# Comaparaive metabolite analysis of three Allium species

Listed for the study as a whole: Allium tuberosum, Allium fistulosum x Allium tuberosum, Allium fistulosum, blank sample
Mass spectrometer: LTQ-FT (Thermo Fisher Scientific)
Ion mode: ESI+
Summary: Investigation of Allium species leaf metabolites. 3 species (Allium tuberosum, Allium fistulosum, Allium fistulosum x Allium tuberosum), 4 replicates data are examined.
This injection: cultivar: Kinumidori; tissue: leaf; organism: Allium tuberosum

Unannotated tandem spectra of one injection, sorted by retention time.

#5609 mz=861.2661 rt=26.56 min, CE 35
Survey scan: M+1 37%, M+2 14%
534.253 5
545.496 1
546.232 4
575.594 1
576.314 4
666.001 3
667.222 51
698.091 12
699.149 100
706.091 5
707.217 2
737.402 2
738.188 13
739.209 2
828.094 6
829.194 41
843.269 1

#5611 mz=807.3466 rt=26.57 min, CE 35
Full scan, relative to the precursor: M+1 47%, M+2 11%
490.167 2
522.171 1
613.192 31
645.196 15
652.254 4
684.112 5
757.110 1
775.234 100

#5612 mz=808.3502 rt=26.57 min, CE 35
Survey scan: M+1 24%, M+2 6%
490.194 1
613.191 29
614.365 9
645.212 17
646.317 4
652.251 4
653.297 1
684.187 6
685.231 1
757.272 1
775.241 100
776.278 30

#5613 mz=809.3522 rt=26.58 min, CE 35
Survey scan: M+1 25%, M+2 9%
491.232 1
613.322 8
614.263 23
615.315 7
645.294 3
646.215 15
647.274 3
653.216 4
684.397 1
685.208 4
686.167 1
758.224 1
776.160 100
777.241 27

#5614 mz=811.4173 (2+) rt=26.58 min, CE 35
666.091 13
680.133 45
681.088 7
722.688 12
727.802 5
736.607 100
737.544 15
787.871 8
788.591 10
793.591 8
802.112 5
994.436 4
1065.437 9
1066.454 4
1164.587 16
1165.603 9
1221.622 6
1222.594 4

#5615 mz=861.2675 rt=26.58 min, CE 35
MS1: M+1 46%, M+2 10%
514.200 1
534.202 4
544.178 1
546.044 4
576.153 6
666.462 4
667.261 46
681.248 1
698.324 13
699.247 100
706.141 4
707.240 1
737.467 2
738.253 10
739.278 2
741.183 1
828.176 5
829.145 40

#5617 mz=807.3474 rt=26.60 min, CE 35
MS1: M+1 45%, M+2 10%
490.285 1
492.183 1
522.141 1
595.211 1
613.304 32
645.155 15
652.285 5
684.181 5
757.344 2
775.234 100

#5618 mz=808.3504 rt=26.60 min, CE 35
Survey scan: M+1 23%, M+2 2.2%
490.243 1
522.219 2
613.219 29
614.211 10
645.160 15
646.216 4
652.217 4
653.321 2
684.198 5
685.214 1
757.276 2
775.263 100
776.245 32

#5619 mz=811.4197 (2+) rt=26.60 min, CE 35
666.058 18
680.088 77
680.874 11
722.767 22
728.176 9
736.333 100
737.121 98
778.354 6
788.159 32
793.596 15
801.721 10
1065.482 12
1066.490 6
1164.559 28
1165.547 19
1166.577 7
1221.651 11
1222.630 8

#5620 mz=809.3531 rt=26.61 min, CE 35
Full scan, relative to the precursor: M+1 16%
492.259 1
523.226 1
596.262 1
613.220 7
614.254 32
615.316 15
645.233 3
646.255 17
647.288 6
653.206 4
654.320 3
685.228 6
686.241 3
758.235 2
759.242 1
775.565 11
776.271 100
777.263 71

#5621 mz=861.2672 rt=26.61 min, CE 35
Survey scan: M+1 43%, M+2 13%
534.141 5
545.491 1
546.264 4
576.143 5
666.209 6
667.137 52
681.237 1
697.467 2
698.291 23
699.099 100
706.190 6
707.170 2
737.501 3
738.228 15
739.212 2
828.363 12
829.195 38
843.304 1

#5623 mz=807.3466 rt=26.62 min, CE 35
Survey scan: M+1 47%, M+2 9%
490.270 1
522.253 2
595.300 2
613.295 31
645.246 12
652.221 5
684.231 5
757.312 2
775.250 100
